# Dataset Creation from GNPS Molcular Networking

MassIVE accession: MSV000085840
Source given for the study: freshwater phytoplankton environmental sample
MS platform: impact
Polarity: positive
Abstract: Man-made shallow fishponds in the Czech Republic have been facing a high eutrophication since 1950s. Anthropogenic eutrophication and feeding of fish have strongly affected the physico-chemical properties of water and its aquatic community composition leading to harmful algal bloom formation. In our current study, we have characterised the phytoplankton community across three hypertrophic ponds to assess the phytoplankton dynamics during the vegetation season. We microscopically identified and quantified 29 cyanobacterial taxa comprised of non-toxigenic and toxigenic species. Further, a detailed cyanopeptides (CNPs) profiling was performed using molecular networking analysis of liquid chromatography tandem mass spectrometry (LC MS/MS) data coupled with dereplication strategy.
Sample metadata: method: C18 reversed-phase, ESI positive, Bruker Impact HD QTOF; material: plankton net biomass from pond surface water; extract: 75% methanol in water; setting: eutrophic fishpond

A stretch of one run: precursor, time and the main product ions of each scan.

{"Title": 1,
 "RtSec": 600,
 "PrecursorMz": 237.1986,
 "peakList": [[165.102, 20], [166.110, 207], [167.115, 20], [208.170, 67], [237.197, 1000]]}

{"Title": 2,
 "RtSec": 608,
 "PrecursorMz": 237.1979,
 "peakList": [[165.103, 22], [166.110, 219], [167.115, 23], [208.171, 52], [237.196, 1000]]}

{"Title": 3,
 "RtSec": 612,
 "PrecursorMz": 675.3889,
 "peakList": [[136.076, 157], [158.093, 33], [175.119, 146], [321.156, 114], [675.383, 1000]]}

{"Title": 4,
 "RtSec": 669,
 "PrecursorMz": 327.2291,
 "peakList": [[236.164, 52], [292.191, 1000], [293.195, 174], [309.218, 147]]}

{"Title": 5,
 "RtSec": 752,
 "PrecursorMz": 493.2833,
 "peakList": [[86.097, 31], [144.012, 163], [154.159, 1000], [155.163, 128], [185.165, 393], [186.168, 37], [213.069, 656], [213.160, 85], [214.073, 85], [253.227, 310], [254.230, 45], [281.224, 152], [282.227, 37], [312.139, 95]]}

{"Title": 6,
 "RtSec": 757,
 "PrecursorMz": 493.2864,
 "peakList": [[86.097, 43], [111.985, 23], [144.012, 193], [154.159, 1000], [155.163, 98], [185.165, 401], [186.168, 41], [213.069, 684], [213.160, 86], [214.073, 75], [215.067, 31], [253.227, 301], [254.231, 41], [281.223, 146], [282.227, 21], [312.140, 91]]}

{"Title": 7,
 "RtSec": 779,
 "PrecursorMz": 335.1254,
 "peakList": [[261.087, 154], [318.210, 176], [320.221, 1000], [335.123, 369]]}

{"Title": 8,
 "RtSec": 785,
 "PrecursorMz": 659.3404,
 "peakList": [[141.103, 84], [169.097, 184], [229.155, 1000], [230.157, 114], [235.108, 93], [263.102, 125], [300.193, 35], [360.158, 186], [361.162, 39], [397.244, 109], [431.193, 52]]}

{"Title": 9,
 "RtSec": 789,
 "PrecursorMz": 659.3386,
 "peakList": [[141.103, 78], [169.097, 229], [229.155, 1000], [230.160, 157], [235.109, 133], [263.103, 124], [360.156, 211], [361.160, 45], [397.244, 128]]}

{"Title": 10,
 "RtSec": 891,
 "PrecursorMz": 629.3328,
 "peakList": [[100.112, 1000], [146.118, 334], [162.104, 274], [164.102, 61], [202.099, 348], [203.139, 124], [204.097, 76], [241.156, 62], [259.121, 58], [269.150, 201], [285.136, 100], [309.181, 330], [404.231, 355], [405.234, 68], [406.229, 91], [430.248, 214], [431.249, 52], [432.245, 60]]}

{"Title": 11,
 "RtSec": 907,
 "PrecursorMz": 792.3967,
 "peakList": [[100.112, 1000], [146.118, 396], [162.105, 205], [174.105, 70], [202.100, 445], [203.139, 129], [204.096, 85], [259.122, 86], [269.149, 155], [285.137, 146], [291.169, 61], [404.232, 650], [405.235, 116], [406.229, 134], [430.248, 373], [431.252, 92], [432.247, 86], [472.246, 90]]}

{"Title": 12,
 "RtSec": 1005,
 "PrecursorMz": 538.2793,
 "peakList": [[104.107, 708], [184.073, 1000], [338.208, 167], [538.277, 271]]}

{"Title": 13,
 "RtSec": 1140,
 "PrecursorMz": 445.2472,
 "peakList": [[118.087, 165], [137.046, 1000], [138.048, 55], [427.234, 103]]}

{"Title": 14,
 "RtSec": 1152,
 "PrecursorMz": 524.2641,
 "peakList": [[104.108, 27], [137.060, 88], [184.073, 42], [203.181, 18], [216.063, 30], [231.175, 39], [249.186, 97], [277.180, 1000], [278.184, 164], [295.192, 21], [320.223, 65], [351.218, 548], [352.221, 107], [383.244, 40], [431.183, 158], [432.187, 37], [474.227, 32], [492.235, 44]]}

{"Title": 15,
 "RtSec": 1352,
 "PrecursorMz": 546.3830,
 "peakList": [[104.107, 33], [150.092, 115], [184.075, 54], [309.181, 53], [518.358, 41], [546.381, 1000]]}

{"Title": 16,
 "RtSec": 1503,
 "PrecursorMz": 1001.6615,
 "peakList": [[104.107, 560], [125.000, 35], [184.074, 1000], [185.078, 57], [258.109, 23], [339.289, 31], [504.347, 38], [522.355, 119], [523.360, 31]]}

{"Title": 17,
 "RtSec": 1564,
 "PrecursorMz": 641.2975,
 "peakList": [[133.086, 393], [355.071, 322], [547.271, 128], [550.254, 137], [552.274, 441], [553.283, 757], [554.282, 212], [579.296, 229], [582.243, 116], [597.317, 124], [623.288, 863], [624.293, 324], [639.317, 364], [641.293, 1000]]}

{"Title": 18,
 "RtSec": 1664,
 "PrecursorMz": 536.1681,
 "peakList": [[147.066, 398], [149.045, 458], [167.056, 210], [221.085, 125], [223.064, 133], [239.096, 102], [281.052, 1000], [282.052, 236], [283.049, 93], [299.062, 999], [300.063, 223], [301.060, 98], [326.967, 137], [341.019, 120], [344.977, 107], [359.030, 106], [415.038, 394], [416.039, 157]]}

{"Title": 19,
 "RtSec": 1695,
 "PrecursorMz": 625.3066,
 "peakList": [[353.269, 35], [354.270, 7], [463.212, 6], [490.238, 8], [491.212, 42], [492.214, 10], [518.234, 7], [522.264, 8], [550.259, 8], [551.268, 217], [552.273, 64], [553.278, 8], [578.255, 182], [579.260, 67], [580.262, 10], [593.278, 100], [594.281, 35], [625.304, 1000]]}

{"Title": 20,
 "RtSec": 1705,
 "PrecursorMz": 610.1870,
 "peakList": [[147.066, 100], [149.045, 112], [167.056, 71], [221.085, 289], [222.086, 51], [239.096, 268], [240.096, 47], [267.000, 120], [281.053, 189], [285.009, 156], [299.063, 211], [355.071, 1000], [356.072, 308], [357.069, 147], [400.985, 86], [415.038, 89], [418.996, 42], [566.428, 70]]}

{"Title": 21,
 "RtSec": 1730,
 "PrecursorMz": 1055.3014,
 "peakList": [[147.066, 832], [149.045, 886], [167.056, 381], [207.033, 521], [221.085, 1000], [222.086, 171], [225.043, 678], [239.096, 740], [267.000, 459], [281.052, 993], [282.052, 217], [285.010, 376], [299.063, 776], [300.063, 180], [326.967, 214], [341.019, 506], [355.071, 402], [359.030, 365]]}

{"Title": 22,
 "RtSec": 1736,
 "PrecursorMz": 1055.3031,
 "peakList": [[147.066, 792], [149.045, 846], [167.056, 403], [207.033, 504], [221.085, 1000], [222.086, 166], [225.043, 705], [239.096, 789], [267.000, 450], [281.052, 923], [282.052, 208], [285.010, 357], [299.063, 766], [300.063, 180], [326.967, 200], [341.019, 499], [355.071, 392], [359.029, 355]]}

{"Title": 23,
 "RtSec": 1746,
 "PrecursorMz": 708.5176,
 "peakList": [[439.204, 26], [495.267, 311], [496.270, 88], [497.274, 10], [551.331, 822], [552.335, 240], [553.337, 33], [607.393, 1000], [608.397, 364], [609.401, 52], [663.457, 473], [664.461, 196], [665.466, 37]]}

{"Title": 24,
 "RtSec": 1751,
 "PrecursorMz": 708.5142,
 "peakList": [[439.200, 27], [495.269, 328], [496.270, 103], [551.331, 832], [552.334, 244], [553.334, 35], [607.392, 1000], [608.398, 402], [609.401, 46], [663.458, 468], [664.460, 200], [665.467, 44]]}

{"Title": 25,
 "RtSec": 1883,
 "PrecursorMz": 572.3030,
 "peakList": [[95.085, 58], [109.102, 68], [155.012, 57], [239.238, 649], [257.249, 84], [297.109, 136], [313.276, 1000], [314.276, 70], [331.286, 83], [387.291, 253], [388.294, 51]]}

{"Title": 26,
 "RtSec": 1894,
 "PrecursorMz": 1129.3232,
 "peakList": [[147.066, 705], [149.045, 833], [167.056, 408], [207.033, 510], [221.085, 1000], [222.086, 168], [225.043, 729], [239.095, 825], [267.000, 410], [281.052, 810], [282.052, 190], [285.011, 353], [299.063, 702], [300.063, 166], [341.019, 554], [342.020, 174], [355.071, 382], [359.029, 435]]}

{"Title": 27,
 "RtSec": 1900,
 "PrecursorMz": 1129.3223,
 "peakList": [[147.066, 709], [149.045, 811], [167.056, 354], [207.033, 502], [221.085, 1000], [222.086, 167], [225.044, 681], [239.096, 766], [267.000, 416], [281.052, 790], [282.053, 184], [285.010, 346], [299.063, 696], [326.967, 169], [341.019, 550], [342.019, 168], [355.071, 385], [359.030, 400]]}

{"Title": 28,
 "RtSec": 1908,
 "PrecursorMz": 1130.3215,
 "peakList": [[147.066, 771], [149.045, 908], [167.056, 442], [207.033, 533], [221.085, 1000], [222.086, 234], [225.043, 775], [239.096, 852], [267.000, 423], [281.052, 835], [282.052, 254], [285.011, 351], [299.063, 745], [300.063, 225], [341.019, 549], [342.019, 235], [355.071, 367], [359.029, 399]]}
